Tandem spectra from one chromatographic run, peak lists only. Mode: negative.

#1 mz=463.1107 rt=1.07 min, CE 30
# +++ 33-100%
101.8535 168.0051 463.1051

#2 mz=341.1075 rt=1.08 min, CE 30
# +++ 33-100%
133.0419 161.0237

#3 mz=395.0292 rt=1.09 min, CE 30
# +++ 33-100%
153.0179 241.0037
# ++ 8-33%
109.0292

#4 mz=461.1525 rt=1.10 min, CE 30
# +++ 33-100%
415.1437

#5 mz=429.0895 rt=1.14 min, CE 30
# +++ 33-100%
191.0561

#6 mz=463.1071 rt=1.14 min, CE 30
# +++ 33-100%
168.0057

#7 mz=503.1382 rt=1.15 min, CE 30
# +++ 33-100%
161.0232
# ++ 8-33%
231.1763

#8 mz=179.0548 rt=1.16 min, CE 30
# +++ 33-100%
150.0432

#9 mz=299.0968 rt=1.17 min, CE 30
# +++ 33-100%
126.9040

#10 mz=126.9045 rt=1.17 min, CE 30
# +++ 33-100%
126.9041

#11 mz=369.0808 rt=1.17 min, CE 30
# +++ 33-100%
135.0442 207.0513

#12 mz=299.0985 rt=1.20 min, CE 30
# +++ 33-100%
126.9050 149.8111 179.0336

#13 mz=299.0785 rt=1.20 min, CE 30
# +++ 33-100%
126.9066

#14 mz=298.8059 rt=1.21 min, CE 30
# +++ 33-100%
126.9041

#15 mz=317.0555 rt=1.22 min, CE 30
# +++ 33-100%
148.9106

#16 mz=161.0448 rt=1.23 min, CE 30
# +++ 33-100%
143.8910

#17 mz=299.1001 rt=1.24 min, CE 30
# +++ 33-100%
126.9037

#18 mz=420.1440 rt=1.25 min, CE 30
# +++ 33-100%
143.0449 160.0078

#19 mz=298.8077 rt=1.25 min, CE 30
# +++ 33-100%
126.9054 137.0239
# ++ 8-33%
113.0273

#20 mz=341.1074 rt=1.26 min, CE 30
# +++ 33-100%
133.0287 135.0462 146.0829 161.0242

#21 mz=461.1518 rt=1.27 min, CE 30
# +++ 33-100%
365.7456

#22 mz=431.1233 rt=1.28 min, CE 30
# +++ 33-100%
137.0251

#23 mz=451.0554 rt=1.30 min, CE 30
# +++ 33-100%
135.0444 191.0555

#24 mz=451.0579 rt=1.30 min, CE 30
# +++ 33-100%
179.0381 191.0573

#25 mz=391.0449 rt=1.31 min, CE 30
# +++ 33-100%
273.8569

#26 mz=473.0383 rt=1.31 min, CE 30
# +++ 33-100%
179.0352 191.0572

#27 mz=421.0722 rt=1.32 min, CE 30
# +++ 33-100%
179.0346 201.0175 375.0715
# ++ 8-33%
157.0262 375.1821

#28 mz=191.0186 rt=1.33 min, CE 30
# +++ 33-100%
126.5080

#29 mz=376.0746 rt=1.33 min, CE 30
# +++ 33-100%
161.0247 201.0176 202.0213
# ++ 8-33%
295.0978

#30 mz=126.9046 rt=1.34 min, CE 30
# +++ 33-100%
126.9042

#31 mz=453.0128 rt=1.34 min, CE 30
# +++ 33-100%
262.9665

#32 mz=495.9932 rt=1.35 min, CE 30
# +++ 33-100%
217.9644 362.0085

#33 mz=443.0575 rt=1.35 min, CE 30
# +++ 33-100%
179.0340 191.0547 201.0171 375.0731
# ++ 8-33%
113.1147 148.9068 404.0005

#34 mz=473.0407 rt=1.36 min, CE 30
# +++ 33-100%
179.0350 191.0563
# ++ 8-33%
135.0434 201.0202 375.0735

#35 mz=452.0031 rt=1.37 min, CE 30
# +++ 33-100%
205.9669 356.0594

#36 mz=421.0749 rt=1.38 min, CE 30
# +++ 33-100%
179.0345 201.0166 375.0714
# ++ 8-33%
135.0466 157.0280 173.0455 179.9434
# + 0-8%
259.0307

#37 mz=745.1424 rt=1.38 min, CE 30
# +++ 33-100%
375.0685 391.0433

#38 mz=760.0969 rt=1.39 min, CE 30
# +++ 33-100%
378.2310 407.0086
# ++ 8-33%
702.7896

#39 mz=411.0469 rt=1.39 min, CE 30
# +++ 33-100%
179.0361 201.0158 375.0702

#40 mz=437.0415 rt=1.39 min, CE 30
# +++ 33-100%
216.9873 275.0051

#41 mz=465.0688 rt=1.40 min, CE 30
# +++ 33-100%
191.0549 192.9947 201.0133 375.0668

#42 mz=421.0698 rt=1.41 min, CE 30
# +++ 33-100%
179.0356 201.0158 375.0711
# ++ 8-33%
135.0455
# + 0-8%
357.0567

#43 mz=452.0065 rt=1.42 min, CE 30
# +++ 33-100%
191.0564 354.5107

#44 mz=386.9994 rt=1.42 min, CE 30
# +++ 33-100%
118.9410

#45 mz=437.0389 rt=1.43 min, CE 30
# +++ 33-100%
179.0333 216.9888 275.0107 391.0455

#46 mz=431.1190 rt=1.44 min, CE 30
# +++ 33-100%
137.0243
# ++ 8-33%
124.2227

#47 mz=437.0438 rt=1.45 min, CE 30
# +++ 33-100%
216.9892 275.0083

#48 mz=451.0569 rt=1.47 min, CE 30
# +++ 33-100%
135.0459 191.0563

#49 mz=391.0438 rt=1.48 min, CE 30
# +++ 33-100%
135.0437 179.0364 216.9906

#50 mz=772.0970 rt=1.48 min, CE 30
# +++ 33-100%
402.0093 710.1006

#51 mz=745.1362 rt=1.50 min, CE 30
# +++ 33-100%
375.0724 391.0432

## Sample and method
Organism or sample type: Ipomoea batatas
Mass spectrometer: Shimadzu LCMS-9030
Material: leaves
Method: reversed-phase C18, negative mode, Shimadzu LCMS-9030 qTOF
Strain: Atacama
Extract: 80% methanol
Run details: number: 3
Data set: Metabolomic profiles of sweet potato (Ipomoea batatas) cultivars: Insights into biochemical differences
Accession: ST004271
